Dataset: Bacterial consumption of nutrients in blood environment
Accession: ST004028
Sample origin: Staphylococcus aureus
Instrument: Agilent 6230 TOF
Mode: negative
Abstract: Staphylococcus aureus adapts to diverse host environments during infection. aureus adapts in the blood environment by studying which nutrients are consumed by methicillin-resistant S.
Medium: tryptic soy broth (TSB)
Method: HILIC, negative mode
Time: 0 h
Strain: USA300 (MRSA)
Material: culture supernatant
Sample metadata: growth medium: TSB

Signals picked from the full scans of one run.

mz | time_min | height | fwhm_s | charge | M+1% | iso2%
280.094 | 1.38 | 2.2e4 | 9 | - | - | -
377.158 | 1.38 | 1.8e4 | 6 | - | - | -
461.185 | 1.38 | 1.8e4 | 10 | - | - | -
327.084 | 1.38 | 1.5e4 | 8 | - | - | -
394.121 | 1.38 | 1.5e4 | 16 | 1 | 37 | -
225.052 | 1.38 | 1.2e4 | 7 | - | - | -
584.247 | 1.38 | 1.1e4 | 12 | - | - | -
560.186 | 1.38 | 1.0e4 | 7 | - | - | -
435.151 | 1.38 | 1.0e4 | 11 | - | - | -
255.078 | 1.38 | 1.0e4 | 8 | - | - | -
481.156 | 1.38 | 8.6e3 | 8 | - | - | -
535.179 | 1.38 | 8.3e3 | 5 | - | - | -
445.167 | 1.38 | 7.2e3 | 10 | - | - | -
447.165 | 1.38 | 7.0e3 | 5 | - | - | -
703.259 | 1.38 | 6.3e3 | 9 | - | - | -
297.052 | 1.39 | 3.9e4 | 10 | - | - | -
362.147 | 1.39 | 3.2e4 | 9 | - | - | -
597.182 | 1.39 | 2.0e4 | 8 | - | - | -
364.139 | 1.39 | 1.6e4 | 6 | - | - | -
687.249 | 1.39 | 9.1e3 | 7 | - | - | -
872.310 | 1.39 | 8.7e3 | 8 | - | - | -
433.173 | 1.39 | 8.6e3 | 4 | - | - | -
502.192 | 1.39 | 8.0e3 | 6 | - | - | -
489.174 | 1.39 | 6.7e3 | 7 | - | - | -
796.305 | 1.39 | 6.6e3 | 7 | - | - | -
495.140 | 1.41 | 1.1e4 | 10 | - | - | -
686.180 | 1.41 | 8.0e3 | 5 | - | - | -
441.202 | 1.41 | 7.1e3 | 7 | - | - | -
590.206 | 1.41 | 7.0e3 | 9 | - | - | -
533.195 | 1.43 | 7.5e3 | 10 | - | - | -
514.108 | 1.44 | 5.5e4 | 11 | - | - | -
397.135 | 1.44 | 1.2e4 | 4 | - | - | -
438.123 | 1.44 | 9.7e3 | 8 | - | - | -
383.059 | 1.46 | 3.2e4 | 9 | - | - | -
339.033 | 1.46 | 2.3e4 | 5 | - | - | -
334.114 | 1.46 | 1.1e4 | 9 | - | - | -
188.018 | 1.48 | 3.8e4 | 4 | - | - | -
190.034 | 1.48 | 1.9e4 | 12 | - | - | -
383.115 | 1.48 | 1.8e4 | 14 | - | - | -
571.496 | 1.48 | 1.6e4 | 6 | - | - | -
190.065 | 1.48 | 1.5e4 | 7 | - | - | -
281.088 | 1.48 | 1.5e4 | 12 | - | - | -
158.990 | 1.48 | 1.0e4 | 21 | - | - | -
204.049 | 1.49 | 5.4e4 | 19 | - | - | -
153.030 | 1.49 | 4.6e4 | 5 | - | - | -
234.055 | 1.49 | 3.9e4 | 14 | - | - | -
588.198 | 1.49 | 3.1e4 | 11 | - | - | -
176.053 | 1.49 | 2.7e4 | 12 | - | - | -
216.058 | 1.49 | 2.3e4 | 6 | - | - | -
401.064 | 1.49 | 1.4e4 | 9 | - | - | -
347.139 | 1.51 | 5.0e4 | 5 | - | - | -
329.013 | 1.51 | 4.4e4 | 4 | - | - | -
653.218 | 1.51 | 2.6e4 | 4 | - | - | -
202.066 | 1.51 | 2.5e4 | 16 | - | - | -
331.011 | 1.51 | 2.5e4 | 4 | - | - | -
232.048 | 1.51 | 1.8e4 | 9 | - | - | -
305.084 | 1.51 | 1.5e4 | 14 | - | - | -
142.979 | 1.51 | 1.5e4 | 5 | - | - | -
326.090 | 1.51 | 1.4e4 | 8 | - | - | -
425.153 | 1.51 | 1.2e4 | 8 | - | - | -
535.189 | 1.53 | 4.8e4 | 6 | - | - | -
337.059 | 1.53 | 4.4e4 | 7 | - | - | -
465.160 | 1.53 | 3.8e4 | 11 | 1 | 36 | -
299.079 | 1.53 | 3.4e4 | 6 | - | - | -
138.981 | 1.53 | 3.2e4 | 7 | - | - | -
415.094 | 1.53 | 2.4e4 | 6 | - | - | -
294.994 | 1.53 | 2.4e4 | 6 | - | - | -
553.203 | 1.53 | 2.4e4 | 6 | - | - | -
132.029 | 1.53 | 2.3e4 | 7 | - | - | -
480.160 | 1.53 | 1.8e4 | 8 | - | - | -
207.010 | 1.53 | 1.6e4 | 13 | - | - | -
201.965 | 1.53 | 1.5e4 | 6 | - | - | -
685.302 | 1.54 | 5.2e4 | 4 | - | - | -
194.995 | 1.54 | 3.9e4 | 5 | - | - | -
79.957 | 1.54 | 3.4e4 | 9 | - | - | -
387.158 | 1.54 | 3.1e4 | 4 | - | - | -
669.312 | 1.54 | 3.0e4 | 5 | - | - | -
703.274 | 1.54 | 2.7e4 | 5 | - | - | -
317.101 | 1.54 | 2.5e4 | 12 | - | - | -
160.060 | 1.54 | 2.4e4 | 14 | - | - | -
207.993 | 1.54 | 2.2e4 | 5 | - | - | -
175.032 | 1.54 | 2.1e4 | 14 | - | - | -
268.057 | 1.54 | 2.1e4 | 4 | - | - | -
303.084 | 1.54 | 2.0e4 | 4 | - | - | -
478.176 | 1.54 | 1.9e4 | 5 | - | - | -
434.136 | 1.54 | 1.8e4 | 8 | - | - | -
173.009 | 1.54 | 1.8e4 | 13 | - | - | -
360.132 | 1.54 | 1.5e4 | 8 | - | - | -
380.116 | 1.54 | 1.4e4 | 7 | - | - | -
592.217 | 1.54 | 1.3e4 | 7 | - | - | -
301.022 | 1.54 | 1.3e4 | 6 | - | - | -
415.174 | 1.54 | 1.2e4 | 5 | - | - | -
180.007 | 1.54 | 1.1e4 | 16 | - | - | -
559.189 | 1.54 | 1.1e4 | 11 | - | - | -
461.176 | 1.56 | 4.4e4 | 8 | - | - | -
768.344 | 1.56 | 3.5e4 | 5 | - | - | -
262.060 | 1.56 | 3.5e4 | 16 | - | - | -
182.996 | 1.56 | 3.3e4 | 12 | - | - | -
402.153 | 1.56 | 3.3e4 | 4 | - | - | -
632.257 | 1.56 | 2.3e4 | 9 | - | - | -
245.074 | 1.56 | 2.3e4 | 7 | - | - | -
151.007 | 1.56 | 1.6e4 | 6 | - | - | -
122.975 | 1.56 | 1.5e4 | 6 | - | - | -
546.192 | 1.56 | 1.3e4 | 5 | - | - | -
1049.038 | 1.56 | 1.3e4 | 6 | - | - | -
405.150 | 1.58 | 5.7e4 | 5 | - | - | -
536.207 | 1.58 | 5.7e4 | 3 | - | - | -
136.989 | 1.58 | 5.5e4 | 9 | - | - | -
407.163 | 1.58 | 5.4e4 | 5 | - | - | -
163.059 | 1.58 | 5.4e4 | 9 | - | - | -
655.294 | 1.58 | 5.0e4 | 4 | - | - | -
580.199 | 1.58 | 4.6e4 | 5 | - | - | -
406.137 | 1.58 | 3.5e4 | 6 | - | - | -
394.123 | 1.58 | 3.5e4 | 5 | - | - | -
437.132 | 1.58 | 2.3e4 | 7 | - | - | -
567.198 | 1.58 | 2.3e4 | 4 | - | - | -
185.992 | 1.58 | 2.3e4 | 8 | - | - | -
368.101 | 1.58 | 2.1e4 | 6 | - | - | -
183.975 | 1.58 | 2.0e4 | 8 | - | - | -
409.134 | 1.58 | 1.9e4 | 7 | - | - | -
338.979 | 1.58 | 1.6e4 | 5 | - | - | -
290.096 | 1.58 | 1.6e4 | 6 | - | - | -
493.172 | 1.58 | 1.4e4 | 6 | - | - | -
510.181 | 1.58 | 1.4e4 | 7 | - | - | -
353.056 | 1.59 | 4.7e4 | 6 | - | - | -
285.071 | 1.59 | 4.1e4 | 7 | - | - | -
475.196 | 1.59 | 3.1e4 | 16 | - | - | -
184.016 | 1.59 | 2.1e4 | 5 | - | - | -
553.289 | 1.59 | 2.0e4 | 8 | - | - | -
569.192 | 1.59 | 1.8e4 | 4 | - | - | -
534.290 | 1.59 | 1.3e4 | 4 | - | - | -
312.158 | 1.59 | 1.3e4 | 6 | - | - | -
565.179 | 1.59 | 1.2e4 | 4 | - | - | -
354.064 | 1.59 | 1.1e4 | 4 | - | - | -
455.032 | 1.61 | 3.3e4 | 5 | - | - | -
420.072 | 1.61 | 2.9e4 | 6 | - | - | -
613.150 | 1.61 | 2.1e4 | 8 | - | - | -
137.970 | 1.61 | 1.8e4 | 15 | - | - | -
288.978 | 1.61 | 1.8e4 | 9 | - | - | -
384.098 | 1.61 | 1.8e4 | 8 | - | - | -
273.997 | 1.61 | 1.5e4 | 4 | - | - | -
140.931 | 1.61 | 1.5e4 | 19 | - | - | -
640.220 | 1.61 | 1.1e4 | 6 | - | - | -
428.096 | 1.63 | 5.2e4 | 7 | - | - | -
321.022 | 1.63 | 4.6e4 | 6 | - | - | -
336.991 | 1.63 | 3.6e4 | 7 | - | - | -
571.132 | 1.63 | 3.5e4 | 8 | - | - | -
486.105 | 1.63 | 3.2e4 | 6 | - | - | -
551.152 | 1.63 | 3.1e4 | 5 | - | - | -
137.891 | 1.63 | 2.8e4 | 16 | - | - | -
446.096 | 1.63 | 2.7e4 | 6 | - | - | -
449.135 | 1.63 | 2.6e4 | 4 | - | - | -
511.152 | 1.63 | 2.5e4 | 7 | - | - | -
195.992 | 1.63 | 2.1e4 | 11 | - | - | -
450.150 | 1.63 | 1.9e4 | 6 | - | - | -
361.042 | 1.63 | 1.8e4 | 6 | - | - | -
474.129 | 1.63 | 1.7e4 | 5 | - | - | -
387.060 | 1.63 | 1.7e4 | 5 | - | - | -
196.033 | 1.63 | 1.5e4 | 12 | - | - | -
130.956 | 1.63 | 1.4e4 | 13 | - | - | -
449.053 | 1.63 | 1.2e4 | 5 | - | - | -
624.226 | 1.63 | 8.3e3 | 4 | - | - | -
225.007 | 1.64 | 5.1e4 | 11 | - | - | -
212.910 | 1.64 | 3.2e4 | 6 | - | - | -
234.975 | 1.64 | 3.2e4 | 4 | - | - | -
347.032 | 1.64 | 3.1e4 | 5 | - | - | -
233.947 | 1.64 | 2.8e4 | 6 | - | - | -
302.028 | 1.64 | 2.4e4 | 8 | - | - | -
510.858 | 1.64 | 2.0e4 | 5 | - | - | -
574.126 | 1.64 | 2.0e4 | 6 | - | - | -
658.166 | 1.64 | 1.5e4 | 6 | - | - | -
335.961 | 1.64 | 1.4e4 | 5 | - | - | -
532.840 | 1.64 | 1.4e4 | 6 | - | - | -
555.177 | 1.66 | 4.4e4 | 9 | - | - | -
187.007 | 1.66 | 3.7e4 | 4 | - | - | -
178.839 | 1.66 | 3.6e4 | 8 | - | - | -
494.097 | 1.66 | 3.3e4 | 4 | - | - | -
225.085 | 1.66 | 2.8e4 | 8 | - | - | -
314.903 | 1.66 | 2.4e4 | 7 | - | - | -
176.934 | 1.66 | 2.3e4 | 6 | - | - | -
707.263 | 1.66 | 2.2e4 | 6 | - | - | -
159.964 | 1.66 | 2.1e4 | 8 | - | - | -
630.816 | 1.66 | 1.9e4 | 5 | - | - | -
180.837 | 1.66 | 1.7e4 | 6 | - | - | -
294.926 | 1.66 | 1.6e4 | 4 | - | - | -
278.040 | 1.66 | 1.5e4 | 9 | - | - | -
435.045 | 1.66 | 1.3e4 | 5 | - | - | -
1158.993 | 1.66 | 1.1e4 | 7 | - | - | -
669.209 | 1.66 | 9.0e3 | 6 | - | - | -
254.909 | 1.66 | 8.6e3 | 4 | - | - | -
572.990 | 1.68 | 5.0e4 | 7 | - | - | -
1055.884 | 1.68 | 4.9e4 | 18 | - | - | -
573.102 | 1.68 | 3.3e4 | 6 | - | - | -
360.033 | 1.68 | 2.9e4 | 7 | - | - | -
278.986 | 1.68 | 2.9e4 | 5 | - | - | -
154.927 | 1.68 | 2.5e4 | 13 | - | - | -
1057.885 | 1.68 | 2.1e4 | 14 | - | - | -
670.968 | 1.68 | 1.5e4 | 5 | - | - | -
656.951 | 1.68 | 1.5e4 | 5 | - | - | -
790.927 | 1.68 | 1.3e4 | 4 | - | - | -
283.036 | 1.68 | 1.2e4 | 4 | - | - | -
260.986 | 1.68 | 1.1e4 | 6 | - | - | -
154.964 | 1.68 | 1.1e4 | 6 | - | - | -
843.250 | 1.68 | 1.1e4 | 5 | - | - | -
776.910 | 1.68 | 1.0e4 | 5 | - | - | -
245.018 | 1.68 | 1.0e4 | 6 | - | - | -
415.087 | 1.68 | 9.8e3 | 5 | - | - | -
216.928 | 1.68 | 7.3e3 | 6 | - | - | -
456.112 | 1.69 | 5.0e4 | 7 | - | - | -
345.044 | 1.69 | 4.8e4 | 8 | - | - | -
495.140 | 1.69 | 4.0e4 | 4 | - | - | -
558.974 | 1.69 | 3.7e4 | 7 | - | - | -
224.026 | 1.69 | 3.5e4 | 4 | - | - | -
380.041 | 1.69 | 2.5e4 | 8 | - | - | -
381.059 | 1.69 | 2.3e4 | 7 | - | - | -
414.093 | 1.69 | 2.2e4 | 6 | - | - | -
375.051 | 1.69 | 2.2e4 | 4 | - | - | -
497.133 | 1.69 | 2.0e4 | 7 | 1 | 42 | 64
692.950 | 1.69 | 1.5e4 | 7 | - | - | -
717.241 | 1.69 | 1.4e4 | 7 | - | - | -
524.119 | 1.69 | 1.4e4 | 4 | - | - | -
569.171 | 1.69 | 1.3e4 | 5 | - | - | -
435.117 | 1.69 | 1.3e4 | 6 | - | - | -
568.170 | 1.69 | 1.2e4 | 10 | - | - | -
569.244 | 1.69 | 1.1e4 | 5 | - | - | -
678.933 | 1.69 | 1.1e4 | 5 | - | - | -
436.139 | 1.69 | 1.1e4 | 10 | - | - | -
581.163 | 1.69 | 1.0e4 | 5 | - | - | -
695.263 | 1.69 | 8.5e3 | 4 | - | - | -
578.197 | 1.69 | 7.5e3 | 5 | - | - | -
436.045 | 1.69 | 7.3e3 | 4 | - | - | -
475.013 | 1.71 | 2.7e4 | 9 | - | - | -
460.998 | 1.71 | 2.4e4 | 9 | - | - | -
719.082 | 1.71 | 2.2e4 | 6 | - | - | -
377.038 | 1.71 | 2.0e4 | 8 | - | - | -
703.228 | 1.71 | 1.8e4 | 7 | - | - | -
294.994 | 1.71 | 1.6e4 | 8 | - | - | -
705.065 | 1.71 | 1.3e4 | 5 | - | - | -
482.058 | 1.71 | 1.3e4 | 6 | - | - | -
839.040 | 1.71 | 1.2e4 | 4 | - | - | -
733.100 | 1.71 | 1.2e4 | 5 | - | - | -
294.006 | 1.71 | 1.1e4 | 7 | - | - | -
594.977 | 1.71 | 8.8e3 | 5 | - | - | -
699.298 | 1.71 | 7.7e3 | 4 | - | - | -
363.020 | 1.73 | 2.0e4 | 7 | - | - | -
621.107 | 1.73 | 1.8e4 | 6 | - | - | -
685.299 | 1.73 | 1.6e4 | 5 | - | - | -
607.092 | 1.73 | 1.1e4 | 4 | - | - | -
959.981 | 1.73 | 1.1e4 | 24 | - | - | -
635.122 | 1.73 | 1.1e4 | 5 | - | - | -
741.062 | 1.73 | 8.2e3 | 4 | - | - | -
423.127 | 1.74 | 4.5e4 | 6 | 1 | 29 | -
261.104 | 1.74 | 4.5e4 | 4 | - | - | -
153.867 | 1.74 | 3.7e4 | 14 | - | - | -
479.199 | 1.74 | 3.4e4 | 5 | - | - | -
315.039 | 1.74 | 3.4e4 | 5 | - | - | -
556.227 | 1.74 | 3.2e4 | 4 | - | - | -
369.075 | 1.74 | 3.1e4 | 4 | - | - | -
317.052 | 1.74 | 2.6e4 | 6 | - | - | -
301.022 | 1.74 | 2.6e4 | 10 | - | - | -
155.864 | 1.74 | 2.3e4 | 14 | - | - | -
433.183 | 1.74 | 2.3e4 | 7 | - | - | -
209.807 | 1.74 | 2.3e4 | 12 | - | - | -
715.277 | 1.74 | 2.2e4 | 8 | 1 | 46 | -
537.138 | 1.74 | 2.1e4 | 8 | - | - | -
466.156 | 1.74 | 2.0e4 | 6 | - | - | -
151.024 | 1.74 | 2.0e4 | 6 | - | - | -
207.810 | 1.74 | 1.8e4 | 11 | - | - | -
597.285 | 1.74 | 1.8e4 | 7 | - | - | -
193.067 | 1.74 | 1.7e4 | 7 | - | - | -
630.194 | 1.74 | 1.3e4 | 6 | - | - | -
211.804 | 1.74 | 1.1e4 | 11 | - | - | -
189.001 | 1.74 | 9.1e3 | 5 | - | - | -
577.134 | 1.74 | 9.0e3 | 6 | - | - | -
437.141 | 1.76 | 4.4e4 | 5 | - | - | -
269.071 | 1.76 | 3.8e4 | 6 | - | - | -
431.177 | 1.76 | 3.4e4 | 5 | - | - | -
491.177 | 1.76 | 3.0e4 | 4 | - | - | -
336.051 | 1.76 | 1.9e4 | 9 | - | - | -
287.002 | 1.76 | 1.9e4 | 19 | - | - | -
324.095 | 1.76 | 1.2e4 | 6 | - | - | -
255.056 | 1.78 | 3.1e4 | 6 | - | - | -
298.138 | 1.78 | 3.1e4 | 6 | - | - | -
417.160 | 1.78 | 3.0e4 | 4 | - | - | -
1053.871 | 1.78 | 2.8e4 | 15 | 1 | 24 | -
351.106 | 1.78 | 2.6e4 | 4 | - | - | -
162.838 | 1.78 | 1.8e4 | 7 | - | - | -
201.801 | 1.78 | 1.8e4 | 7 | - | - | -
202.092 | 1.78 | 1.6e4 | 4 | - | - | -
96.921 | 1.78 | 1.2e4 | 6 | - | - | -
508.213 | 1.79 | 4.7e4 | 5 | - | - | -
322.099 | 1.79 | 4.0e4 | 4 | - | - | -
290.087 | 1.79 | 2.3e4 | 6 | - | - | -
449.176 | 1.79 | 2.1e4 | 4 | - | - | -
160.841 | 1.79 | 1.8e4 | 8 | - | - | -
796.312 | 1.79 | 1.7e4 | 5 | - | - | -
363.111 | 1.79 | 1.5e4 | 7 | - | - | -
84.976 | 1.79 | 1.1e4 | 12 | - | - | -
156.924 | 1.79 | 1.1e4 | 9 | - | - | -
195.049 | 1.81 | 5.7e4 | 4 | - | - | -
265.058 | 1.81 | 5.5e4 | 4 | - | - | -
429.161 | 1.81 | 4.2e4 | 6 | - | - | -
424.138 | 1.81 | 4.1e4 | 4 | - | - | -
173.054 | 1.81 | 1.8e4 | 7 | - | - | -
601.253 | 1.81 | 1.3e4 | 10 | - | - | -
486.086 | 1.83 | 5.7e4 | 3 | - | - | -
935.339 | 1.83 | 5.6e4 | 3 | 1 | 40 | -
1080.355 | 1.83 | 5.0e4 | 3 | - | - | -
844.240 | 1.83 | 3.9e4 | 3 | - | - | -
953.347 | 1.83 | 2.2e4 | 4 | - | - | -
686.174 | 1.84 | 4.7e4 | 5 | - | - | -
620.929 | 1.84 | 4.1e4 | 5 | - | - | -
599.124 | 1.84 | 3.1e4 | 8 | - | - | -
856.226 | 1.84 | 2.7e4 | 4 | 1 | 37 | -
759.225 | 1.84 | 2.5e4 | 4 | - | - | -
330.049 | 1.84 | 2.4e4 | 4 | - | - | -
316.034 | 1.84 | 2.1e4 | 16 | - | - | -
494.095 | 1.84 | 1.7e4 | 4 | - | - | -
360.033 | 1.86 | 4.3e4 | 9 | - | - | -
453.034 | 1.86 | 2.9e4 | 4 | - | - | -
541.155 | 1.86 | 2.4e4 | 11 | - | - | -
568.164 | 1.86 | 2.4e4 | 8 | 1 | 42 | -
436.148 | 1.86 | 1.7e4 | 11 | - | - | -
444.089 | 1.86 | 1.7e4 | 7 | - | - | -
670.170 | 1.86 | 1.6e4 | 7 | - | - | -
566.215 | 1.86 | 1.4e4 | 7 | - | - | -
538.180 | 1.86 | 1.1e4 | 8 | - | - | -
644.058 | 1.86 | 1.1e4 | 4 | - | - | -
491.231 | 1.86 | 1.0e4 | 9 | - | - | -
534.127 | 1.86 | 9.6e3 | 6 | - | - | -
1112.224 | 1.86 | 9.5e3 | 5 | - | - | -
543.145 | 1.86 | 8.2e3 | 10 | - | - | -
738.218 | 1.86 | 7.7e3 | 4 | - | - | -
325.045 | 1.88 | 5.5e4 | 7 | 1 | 15 | -
992.266 | 1.88 | 4.2e4 | 7 | 1 | 43 | 14
386.034 | 1.88 | 3.5e4 | 11 | - | - | -
698.226 | 1.88 | 3.5e4 | 6 | - | - | -
442.094 | 1.88 | 3.1e4 | 7 | - | - | -
1065.925 | 1.88 | 2.5e4 | 10 | 1 | 33 | -
1017.971 | 1.88 | 2.4e4 | 40 | - | - | -
1090.243 | 1.88 | 2.3e4 | 6 | 1 | 46 | -
511.163 | 1.88 | 2.0e4 | 7 | - | - | -
585.106 | 1.88 | 1.8e4 | 6 | - | - | -
383.098 | 1.88 | 1.5e4 | 6 | - | - | -
613.146 | 1.88 | 1.4e4 | 7 | - | - | -
796.209 | 1.88 | 1.2e4 | 5 | - | - | -
658.173 | 1.88 | 1.2e4 | 8 | 1 | 39 | -
474.106 | 1.88 | 1.1e4 | 8 | - | - | -
742.040 | 1.88 | 8.9e3 | 5 | - | - | -
180.981 | 1.88 | 7.9e3 | 12 | - | - | -
1014.141 | 1.88 | 7.8e3 | 4 | - | - | -
113.935 | 1.88 | 7.6e3 | 11 | - | - | -
379.066 | 1.88 | 6.6e3 | 9 | - | - | -
114.933 | 1.89 | 3.1e4 | 14 | - | - | -
115.920 | 1.89 | 2.5e4 | 11 | - | - | -
733.237 | 1.89 | 2.4e4 | 7 | 1 | 38 | -
142.928 | 1.89 | 1.9e4 | 10 | - | - | -
1056.965 | 1.89 | 1.6e4 | 12 | - | - | -
166.966 | 1.89 | 1.5e4 | 11 | - | - | -
375.109 | 1.89 | 1.2e4 | 9 | - | - | -
635.255 | 1.89 | 1.0e4 | 5 | - | - | -
447.020 | 1.89 | 9.1e3 | 9 | - | - | -
136.974 | 1.89 | 8.5e3 | 12 | - | - | -
414.089 | 1.89 | 6.9e3 | 6 | - | - | -
409.144 | 1.91 | 4.5e4 | 14 | 1 | 23 | -
343.028 | 1.91 | 4.1e4 | 8 | 1 | 16 | -
239.981 | 1.91 | 3.2e4 | 9 | - | - | -
501.138 | 1.91 | 2.2e4 | 9 | - | - | -
544.995 | 1.91 | 2.0e4 | 9 | - | - | -
642.971 | 1.91 | 1.8e4 | 11 | - | - | -
133.923 | 1.91 | 1.5e4 | 11 | - | - | -
271.992 | 1.91 | 1.5e4 | 10 | - | - | -
210.032 | 1.91 | 1.2e4 | 10 | - | - | -
185.054 | 1.91 | 1.2e4 | 8 | - | - | -
366.062 | 1.91 | 1.1e4 | 5 | - | - | -
267.058 | 1.91 | 9.9e3 | 7 | - | - | -
473.094 | 1.91 | 9.3e3 | 9 | - | - | -
116.926 | 1.91 | 9.0e3 | 10 | - | - | -
723.276 | 1.91 | 8.9e3 | 9 | - | - | -
1022.384 | 1.91 | 7.9e3 | 10 | - | - | -
398.067 | 1.91 | 7.7e3 | 8 | - | - | -
135.028 | 1.91 | 7.4e3 | 13 | - | - | -
620.173 | 1.91 | 7.2e3 | 9 | - | - | -
1021.562 | 1.91 | 6.8e3 | 8 | - | - | -
644.166 | 1.91 | 6.6e3 | 10 | - | - | -
130.931 | 1.91 | 6.4e3 | 7 | - | - | -
283.032 | 1.93 | 4.4e4 | 9 | 1 | 15 | -
565.188 | 1.93 | 2.5e4 | 11 | - | - | -
497.161 | 1.93 | 2.1e4 | 14 | 1 | 30 | -
455.087 | 1.93 | 2.1e4 | 13 | - | - | -
308.998 | 1.93 | 2.0e4 | 10 | - | - | -
459.169 | 1.93 | 2.0e4 | 6 | 1 | 27 | -
602.197 | 1.93 | 1.9e4 | 13 | - | - | -
212.910 | 1.93 | 1.8e4 | 17 | - | - | -
557.138 | 1.93 | 1.1e4 | 8 | - | - | -
463.086 | 1.93 | 1.0e4 | 11 | - | - | -
196.053 | 1.93 | 9.8e3 | 9 | - | - | -
137.968 | 1.93 | 8.8e3 | 9 | - | - | -
468.077 | 1.93 | 6.7e3 | 9 | - | - | -
523.013 | 1.94 | 3.7e4 | 10 | - | - | -
